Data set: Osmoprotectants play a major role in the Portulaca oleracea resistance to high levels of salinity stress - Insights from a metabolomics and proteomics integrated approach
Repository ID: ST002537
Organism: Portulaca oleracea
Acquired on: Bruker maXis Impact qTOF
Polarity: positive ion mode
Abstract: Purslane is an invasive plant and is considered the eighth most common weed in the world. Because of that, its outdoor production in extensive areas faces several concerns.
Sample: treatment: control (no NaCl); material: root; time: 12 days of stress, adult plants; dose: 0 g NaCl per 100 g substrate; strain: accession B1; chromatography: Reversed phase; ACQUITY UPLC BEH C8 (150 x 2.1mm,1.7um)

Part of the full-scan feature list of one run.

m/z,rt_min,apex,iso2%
675.5,13.69,3.4e3,-
409.4,13.70,3.1e3,-
371.3,13.71,3.2e3,-
307.2,13.74,2.6e3,-
305.1,13.84,7.2e3,-
371.3,13.89,3.7e3,-
323.1,13.90,3.8e3,-
622.0,13.90,3.4e3,-
371.3,13.97,3.5e3,-
323.1,14.03,3.7e3,-
305.2,14.10,5.8e3,-
371.3,14.10,3.5e3,-
307.2,14.15,2.7e3,-
323.1,14.16,4.3e3,-
547.4,14.19,7.8e3,-
371.2,14.19,3.0e3,-
294.9,14.21,2.6e3,-
371.3,14.23,3.7e3,-
307.2,14.24,2.7e3,-
868.7,14.31,3.3e3,-
323.1,14.32,3.3e3,-
371.2,14.35,3.3e3,-
371.3,14.38,4.0e3,-
323.1,14.40,3.5e3,-
294.9,14.43,2.7e3,-
889.7,14.43,2.9e3,-
585.3,14.44,5.3e3,-
868.7,14.45,4.4e3,-
894.7,14.48,3.4e3,-
371.3,14.48,3.9e3,-
305.1,14.51,8.0e3,-
868.7,14.51,3.4e3,-
305.0,14.53,5.2e3,-
294.9,14.58,2.9e3,-
916.7,14.58,2.8e3,-
323.1,14.59,3.4e3,-
397.4,14.59,3.4e3,-
915.7,14.61,3.9e3,-
894.7,14.62,5.7e3,-
694.6,14.68,4.8e3,-
323.1,14.69,2.6e3,-
371.3,14.70,3.4e3,-
397.4,14.71,5.5e3,-
700.6,14.73,2.8e3,-
371.3,14.75,4.0e3,-
305.1,14.78,6.3e3,-
397.4,14.79,7.2e3,-
323.1,14.80,3.1e3,-
305.1,14.85,6.4e3,-
715.6,14.86,1.0e4,-
700.6,14.88,3.6e3,-
371.3,14.89,3.9e3,-
323.1,14.89,3.3e3,-
699.6,14.92,6.2e3,-
717.6,14.93,2.6e3,-
305.1,14.94,6.4e3,-
694.6,14.95,8.0e3,-
397.4,14.96,8.5e3,-
371.3,14.96,3.1e3,-
305.1,14.98,5.7e3,-
305.1,15.00,6.7e3,-
695.6,15.01,4.2e3,-
323.1,15.03,3.5e3,-
371.3,15.03,3.1e3,-
922.0,15.04,3.2e3,-
700.6,15.05,3.0e3,-
371.3,15.09,4.2e3,-
844.7,15.09,3.3e3,-
398.4,15.09,3.2e3,-
294.9,15.12,2.6e3,-
865.7,15.14,2.8e3,-
397.4,15.15,6.7e3,-
397.4,15.18,5.3e3,-
323.1,15.20,3.9e3,-
323.1,15.28,4.1e3,-
875.7,15.28,3.6e3,-
294.9,15.33,2.7e3,-
893.7,15.34,2.6e3,-
891.7,15.38,8.8e3,7
875.7,15.38,5.3e3,-
870.7,15.38,1.4e4,-
371.3,15.39,4.1e3,-
897.8,15.39,2.6e3,-
323.1,15.42,3.6e3,-
897.8,15.43,3.9e3,-
371.3,15.44,3.5e3,-
305.1,15.45,6.8e3,-
397.4,15.45,3.2e3,-
896.8,15.46,5.7e3,-
917.7,15.47,3.4e3,-
371.3,15.51,3.8e3,-
397.4,15.51,2.8e3,-
294.9,15.51,2.6e3,-
323.1,15.53,3.5e3,-
759.7,15.55,3.1e3,-
371.3,15.56,3.1e3,-
759.7,15.62,3.3e3,-
754.7,15.63,5.1e3,-
371.3,15.63,4.0e3,-
305.1,15.64,7.2e3,-
